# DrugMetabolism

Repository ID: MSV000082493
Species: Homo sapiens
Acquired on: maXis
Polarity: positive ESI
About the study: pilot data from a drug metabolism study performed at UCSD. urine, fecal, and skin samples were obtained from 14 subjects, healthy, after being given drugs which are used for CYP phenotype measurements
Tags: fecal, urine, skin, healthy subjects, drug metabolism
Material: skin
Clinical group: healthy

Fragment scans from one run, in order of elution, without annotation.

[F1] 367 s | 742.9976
87.038 / 264
117.086 / 465
157.117 / 535
175.130 / 515
186.122 / 568
215.144 / 485
235.163 / 257
243.157 / 415
273.182 / 338
389.251 / 495
429.373 / 495
505.338 / 244
621.419 / 308
743.000 / 1000

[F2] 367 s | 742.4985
115.073 / 195
117.086 / 208
185.121 / 192
186.122 / 265
233.173 / 314
299.063 / 166
302.712 / 174
389.252 / 179
429.371 / 236
447.289 / 210
621.412 / 236
739.545 / 189
740.524 / 184
742.494 / 1000

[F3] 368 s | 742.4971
117.087 / 86
157.120 / 100
175.133 / 161
186.125 / 124
214.136 / 81
299.062 / 77
300.063 / 145
337.234 / 74
433.298 / 74
434.303 / 82
441.302 / 86
739.003 / 98
739.576 / 124
742.498 / 1000

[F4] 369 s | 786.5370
166.116 / 77
337.102 / 228
338.108 / 91
365.139 / 413
445.239 / 133
471.299 / 79
741.334 / 79
782.657 / 84
783.204 / 86
783.547 / 282
783.875 / 566
784.208 / 312
784.562 / 284
786.537 / 1000

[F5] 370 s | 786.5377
99.070 / 82
337.103 / 96
365.133 / 275
445.250 / 99
468.377 / 82
758.023 / 76
783.191 / 111
783.536 / 433
783.887 / 312
784.053 / 109
784.205 / 242
784.543 / 242
784.593 / 109
786.540 / 1000

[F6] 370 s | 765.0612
101.093 / 129
108.080 / 326
115.072 / 443
117.088 / 726
137.104 / 314
157.119 / 140
166.125 / 154
175.131 / 1000
195.145 / 147
204.159 / 165
233.172 / 348
291.215 / 181
367.263 / 129
421.237 / 186

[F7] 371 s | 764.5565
87.040 / 232
101.091 / 266
115.072 / 311
117.087 / 651
137.103 / 221
157.119 / 261
166.124 / 394
175.131 / 1000
204.152 / 277
233.173 / 736
234.177 / 227
262.197 / 313
291.218 / 480
337.118 / 212

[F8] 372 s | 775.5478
117.086 / 372
175.131 / 485
186.122 / 1000
206.140 / 419
215.143 / 621
233.173 / 424
244.168 / 318
273.186 / 588
302.206 / 365
331.224 / 426
371.235 / 325
389.266 / 299
447.295 / 433
737.498 / 303

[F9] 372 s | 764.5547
101.092 / 228
108.080 / 241
115.073 / 348
117.088 / 694
137.101 / 290
166.125 / 270
175.132 / 1000
204.152 / 569
224.170 / 243
233.174 / 810
262.195 / 228
291.216 / 440
320.233 / 158
337.112 / 156

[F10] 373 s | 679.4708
186.123 / 51
244.151 / 42
247.829 / 74
337.106 / 475
338.108 / 151
351.232 / 42
365.135 / 1000
366.140 / 299
367.151 / 70
400.285 / 32
437.279 / 33
467.303 / 71
524.335 / 32
603.445 / 41

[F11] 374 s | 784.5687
233.181 / 571
272.166 / 366
327.132 / 348
365.137 / 1000
445.242 / 312
447.294 / 518
448.295 / 295
476.334 / 348
505.325 / 330
621.437 / 375
781.186 / 518
782.194 / 580
782.571 / 375
784.558 / 696

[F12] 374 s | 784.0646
187.126 / 376
215.143 / 1000
233.168 / 613
291.214 / 376
337.102 / 940
360.752 / 594
365.134 / 960
679.462 / 881
721.356 / 386
781.159 / 980
781.191 / 613
781.746 / 425
782.195 / 416
782.228 / 525

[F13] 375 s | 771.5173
157.097 / 299
175.132 / 417
186.123 / 504
215.147 / 287
233.169 / 449
244.165 / 391
273.188 / 441
389.259 / 412
447.299 / 397
505.339 / 322
561.360 / 374
679.467 / 304
769.675 / 609
771.518 / 1000

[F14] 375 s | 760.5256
99.074 / 347
108.080 / 400
115.071 / 295
117.087 / 958
137.104 / 603
157.119 / 245
166.126 / 345
175.129 / 926
200.117 / 317
204.154 / 450
233.173 / 1000
262.195 / 469
291.213 / 314
320.237 / 264

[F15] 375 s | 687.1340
83.076 / 148
175.134 / 179
301.154 / 175
337.105 / 148
409.256 / 167
603.448 / 529
604.448 / 428
679.447 / 140
680.868 / 163
684.502 / 140
684.628 / 237
685.436 / 346
685.494 / 210
687.140 / 1000

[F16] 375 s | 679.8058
186.122 / 33
267.174 / 21
331.220 / 21
337.104 / 499
338.106 / 156
351.225 / 35
365.136 / 1000
366.138 / 271
380.244 / 29
409.268 / 55
487.328 / 34
525.859 / 21
554.885 / 28
603.447 / 74

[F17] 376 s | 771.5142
117.086 / 399
175.133 / 188
186.125 / 330
206.139 / 166
215.146 / 260
233.172 / 166
302.209 / 310
389.245 / 161
505.333 / 227
621.418 / 352
679.451 / 282
768.999 / 180
769.674 / 507
771.517 / 1000

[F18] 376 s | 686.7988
117.086 / 89
175.137 / 52
215.139 / 52
289.158 / 49
337.100 / 50
412.427 / 57
428.224 / 47
603.437 / 323
604.459 / 157
662.712 / 55
667.642 / 52
683.354 / 66
684.650 / 96
686.799 / 1000

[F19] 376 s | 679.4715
215.141 / 35
273.190 / 36
305.877 / 38
337.104 / 575
338.110 / 112
365.137 / 1000
366.137 / 306
367.144 / 48
525.856 / 38
603.444 / 65
604.443 / 50
676.788 / 40
677.114 / 40
677.476 / 47

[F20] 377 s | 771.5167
81.026 / 276
117.085 / 215
175.132 / 313
186.124 / 233
213.007 / 196
244.159 / 331
302.212 / 255
337.108 / 282
360.254 / 221
505.332 / 377
691.497 / 442
769.534 / 209
769.667 / 899
771.511 / 1000

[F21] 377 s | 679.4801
117.085 / 57
157.100 / 42
247.829 / 41
247.934 / 36
286.861 / 75
337.104 / 528
338.107 / 158
365.135 / 1000
366.141 / 234
367.137 / 66
603.452 / 45
604.438 / 38
677.468 / 57
679.475 / 38

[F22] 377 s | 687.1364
115.071 / 115
155.074 / 79
265.145 / 70
328.685 / 74
331.215 / 79
367.185 / 81
371.239 / 92
470.227 / 74
603.446 / 250
604.458 / 250
685.246 / 86
685.437 / 444
685.629 / 86
687.133 / 1000

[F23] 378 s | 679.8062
99.075 / 42
117.086 / 50
186.119 / 44
280.257 / 36
337.104 / 576
338.106 / 233
365.134 / 1000
366.139 / 385
447.291 / 36
468.310 / 46
496.333 / 40
525.347 / 54
603.450 / 140
677.116 / 37

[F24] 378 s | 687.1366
117.089 / 97
175.134 / 75
186.122 / 73
233.168 / 51
247.821 / 67
337.105 / 54
425.337 / 54
563.376 / 54
603.444 / 109
603.866 / 50
604.455 / 126
684.630 / 119
685.442 / 227
687.137 / 1000

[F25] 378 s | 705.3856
133.085 / 66
154.060 / 45
177.111 / 37
292.284 / 40
334.259 / 36
365.136 / 1000
366.145 / 217
366.250 / 41
404.019 / 47
585.443 / 41
702.475 / 37
703.440 / 37
703.509 / 69
705.391 / 535

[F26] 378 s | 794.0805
87.039 / 526
99.077 / 395
117.088 / 404
175.129 / 1000
204.158 / 307
233.171 / 938
267.184 / 447
279.197 / 412
291.219 / 447
312.208 / 333
337.116 / 447
365.139 / 325
595.921 / 307
792.455 / 456

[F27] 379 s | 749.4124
99.074 / 122
166.129 / 159
177.113 / 107
186.123 / 144
244.172 / 109
455.392 / 104
503.376 / 94
566.899 / 92
701.195 / 112
745.510 / 792
745.846 / 526
746.166 / 112
746.525 / 104
749.412 / 1000

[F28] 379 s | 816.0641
117.089 / 113
175.130 / 122
267.183 / 73
273.189 / 64
337.111 / 136
380.241 / 80
467.314 / 79
554.870 / 87
653.597 / 69
735.517 / 140
736.513 / 90
813.617 / 75
814.541 / 324
816.059 / 1000

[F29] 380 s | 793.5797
99.076 / 290
108.082 / 381
117.084 / 1000
157.121 / 877
166.127 / 542
175.129 / 484
204.157 / 600
233.173 / 465
291.211 / 426
337.103 / 303
349.266 / 439
367.272 / 310
483.391 / 239
791.579 / 407

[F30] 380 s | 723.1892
108.081 / 287
115.073 / 393
117.088 / 513
157.118 / 293
166.127 / 203
175.133 / 1000
224.171 / 227
233.174 / 410
551.333 / 457
608.393 / 197
647.466 / 357
663.452 / 613
664.463 / 443
685.448 / 273

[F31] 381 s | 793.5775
87.039 / 198
108.083 / 299
117.085 / 845
137.103 / 604
145.119 / 287
157.121 / 520
166.127 / 325
175.131 / 649
195.149 / 293
233.175 / 1000
262.197 / 469
291.207 / 305
425.320 / 213
483.348 / 368

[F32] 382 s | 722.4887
117.087 / 105
175.130 / 132
439.201 / 151
495.266 / 211
496.269 / 110
551.328 / 411
552.325 / 70
607.394 / 600
608.398 / 152
663.454 / 1000
664.457 / 621
665.462 / 134
685.438 / 379
686.441 / 121

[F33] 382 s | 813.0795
99.073 / 754
117.087 / 652
145.120 / 565
273.187 / 768
349.258 / 623
380.749 / 681
565.411 / 536
621.412 / 594
690.472 / 826
735.527 / 695
796.547 / 565
804.569 / 579
811.499 / 594
813.083 / 1000

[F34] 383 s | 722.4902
117.087 / 89
175.131 / 91
439.204 / 102
495.265 / 290
496.267 / 79
551.332 / 391
552.333 / 143
607.392 / 526
608.398 / 169
663.454 / 1000
664.458 / 547
665.461 / 113
685.437 / 267
686.448 / 79

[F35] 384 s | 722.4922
175.132 / 62
383.143 / 63
439.206 / 103
495.266 / 213
496.268 / 55
551.330 / 290
552.334 / 88
607.392 / 414
608.394 / 164
609.397 / 58
663.455 / 1000
664.461 / 519
665.465 / 82
685.435 / 178

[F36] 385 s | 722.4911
175.130 / 49
383.139 / 37
439.206 / 45
495.266 / 139
496.267 / 51
551.328 / 238
552.332 / 74
607.390 / 290
608.393 / 134
663.454 / 1000
664.458 / 453
665.460 / 87
685.436 / 189
686.443 / 38

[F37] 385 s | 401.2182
133.981 / 87
179.984 / 80
209.909 / 78
325.155 / 85
337.975 / 73
352.678 / 1000
353.180 / 415
353.680 / 631
354.179 / 195
367.991 / 193
378.002 / 266
390.713 / 73
399.308 / 365
399.715 / 87

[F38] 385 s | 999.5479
117.086 / 22
137.107 / 24
159.136 / 33
166.127 / 24
175.132 / 31
233.170 / 20
291.215 / 34
333.203 / 22
337.104 / 1000
338.107 / 227
685.436 / 217
686.440 / 59
999.543 / 22

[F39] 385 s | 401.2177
131.973 / 90
163.075 / 117
228.929 / 87
352.678 / 1000
353.180 / 315
353.677 / 246
354.173 / 241
360.686 / 97
366.998 / 117
368.006 / 152
378.000 / 331
379.718 / 80
389.711 / 83
399.312 / 354

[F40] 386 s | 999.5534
99.075 / 32
117.088 / 67
137.105 / 38
175.129 / 109
195.142 / 20
233.171 / 34
262.195 / 42
337.103 / 1000
338.109 / 326
339.108 / 59
429.087 / 23
685.438 / 191
685.508 / 23
686.443 / 84

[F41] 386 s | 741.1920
167.053 / 260
175.129 / 195
239.094 / 438
240.099 / 262
281.055 / 235
285.017 / 243
299.061 / 1000
300.063 / 386
355.066 / 308
359.027 / 449
429.095 / 249
503.112 / 327
504.107 / 238
663.454 / 203

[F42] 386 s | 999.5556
101.092 / 36
175.128 / 23
233.176 / 22
262.199 / 50
291.211 / 23
337.104 / 1000
338.108 / 132
339.112 / 24
407.307 / 21
685.431 / 152
686.445 / 41
997.787 / 22

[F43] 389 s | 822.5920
99.076 / 342
101.091 / 288
108.079 / 294
115.072 / 256
117.087 / 1000
137.103 / 300
157.119 / 300
166.123 / 271
175.133 / 620
204.155 / 457
233.174 / 878
262.195 / 406
291.216 / 307
349.257 / 332

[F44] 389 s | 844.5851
175.128 / 120
337.106 / 109
448.300 / 67
563.377 / 67
563.916 / 69
679.465 / 82
841.575 / 149
841.641 / 76
841.914 / 135
842.244 / 69
842.410 / 71
842.598 / 103
842.924 / 67
844.579 / 1000

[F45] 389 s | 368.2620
88.107 / 56
109.096 / 59
115.957 / 65
158.007 / 105
169.188 / 56
202.111 / 54
227.037 / 67
257.022 / 46
305.024 / 67
321.302 / 43
324.326 / 151
363.136 / 48
366.143 / 1000

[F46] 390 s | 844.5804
133.085 / 33
360.254 / 35
423.187 / 33
447.885 / 35
664.619 / 32
679.473 / 51
807.963 / 35
841.593 / 96
841.917 / 164
842.114 / 81
842.260 / 37
842.561 / 35
842.606 / 66
844.581 / 1000

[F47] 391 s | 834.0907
99.076 / 358
117.087 / 953
157.120 / 368
175.130 / 426
186.120 / 523
214.138 / 388
215.143 / 865
244.168 / 385
273.188 / 1000
302.207 / 736
331.224 / 372
447.300 / 388
505.332 / 554
737.499 / 500

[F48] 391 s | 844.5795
173.079 / 32
197.068 / 26
331.223 / 24
369.245 / 22
447.387 / 24
506.335 / 23
682.634 / 22
730.544 / 21
822.214 / 27
841.586 / 65
842.087 / 34
842.247 / 27
842.610 / 63
844.581 / 1000

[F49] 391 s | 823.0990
87.038 / 181
99.075 / 173
101.091 / 279
108.081 / 351
115.073 / 437
117.087 / 860
137.104 / 429
166.127 / 307
175.131 / 1000
204.150 / 388
233.173 / 744
262.195 / 416
291.219 / 553
599.439 / 165

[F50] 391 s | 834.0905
99.075 / 466
117.088 / 708
157.102 / 483
186.123 / 792
215.145 / 792
233.174 / 643
244.166 / 1000
273.185 / 891
302.207 / 795
331.227 / 497
447.299 / 416
563.380 / 936
679.461 / 826
737.501 / 430

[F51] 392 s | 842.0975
87.038 / 780
175.128 / 628
186.124 / 746
215.140 / 543
302.206 / 509
302.231 / 712
389.250 / 526
422.281 / 695
499.365 / 661
505.338 / 746
525.344 / 559
737.507 / 628
839.633 / 712
842.103 / 1000

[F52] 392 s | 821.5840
101.090 / 254
108.080 / 482
115.070 / 387
117.087 / 803
137.103 / 763
157.120 / 314
166.125 / 445
175.129 / 978
204.154 / 414
233.174 / 1000
262.194 / 555
291.215 / 653
320.740 / 221
367.265 / 201

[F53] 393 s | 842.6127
157.131 / 290
186.122 / 282
215.140 / 798
337.104 / 371
342.043 / 314
348.222 / 290
389.256 / 298
487.322 / 371
622.423 / 371
788.686 / 290
793.525 / 363
839.587 / 444
840.625 / 484
842.612 / 1000

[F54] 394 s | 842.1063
115.072 / 356
175.130 / 391
185.115 / 296
186.125 / 835
244.167 / 452
291.213 / 400
337.101 / 426
389.249 / 383
620.424 / 339
682.634 / 496
737.507 / 556
784.200 / 313
839.660 / 348
842.112 / 1000

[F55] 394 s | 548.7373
87.040 / 348
101.091 / 169
108.082 / 1000
117.088 / 358
137.100 / 184
157.117 / 293
175.135 / 488
176.134 / 343
193.081 / 214
234.187 / 239
262.255 / 353
298.341 / 373
503.993 / 204
534.489 / 413

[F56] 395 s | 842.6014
109.095 / 260
117.094 / 240
146.113 / 300
331.223 / 547
389.246 / 267
447.301 / 313
505.349 / 267
561.368 / 293
679.462 / 433
737.504 / 460
795.638 / 247
839.617 / 580
839.710 / 300
842.611 / 1000

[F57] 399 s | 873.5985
159.142 / 67
175.114 / 56
186.127 / 60
215.029 / 69
233.173 / 69
243.819 / 88
360.238 / 62
366.895 / 65
371.247 / 62
525.367 / 60
869.596 / 108
870.650 / 71
872.081 / 101
873.603 / 1000

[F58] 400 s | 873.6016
95.081 / 35
175.134 / 43
313.208 / 41
596.796 / 38
641.461 / 39
822.567 / 41
830.957 / 39
853.556 / 53
869.657 / 37
869.690 / 46
870.144 / 41
871.116 / 161
871.621 / 49
873.600 / 1000

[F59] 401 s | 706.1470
166.125 / 40
320.675 / 42
325.224 / 59
365.135 / 1000
366.136 / 172
367.145 / 53
378.211 / 59
432.904 / 47
483.326 / 41
573.366 / 38
602.354 / 38
617.995 / 36
704.501 / 41
706.151 / 194

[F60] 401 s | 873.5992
117.088 / 35
157.092 / 29
186.121 / 63
215.165 / 28
273.190 / 31
302.702 / 37
415.294 / 28
778.890 / 32
795.541 / 30
869.659 / 30
870.115 / 50
871.131 / 174
871.606 / 37
873.604 / 1000
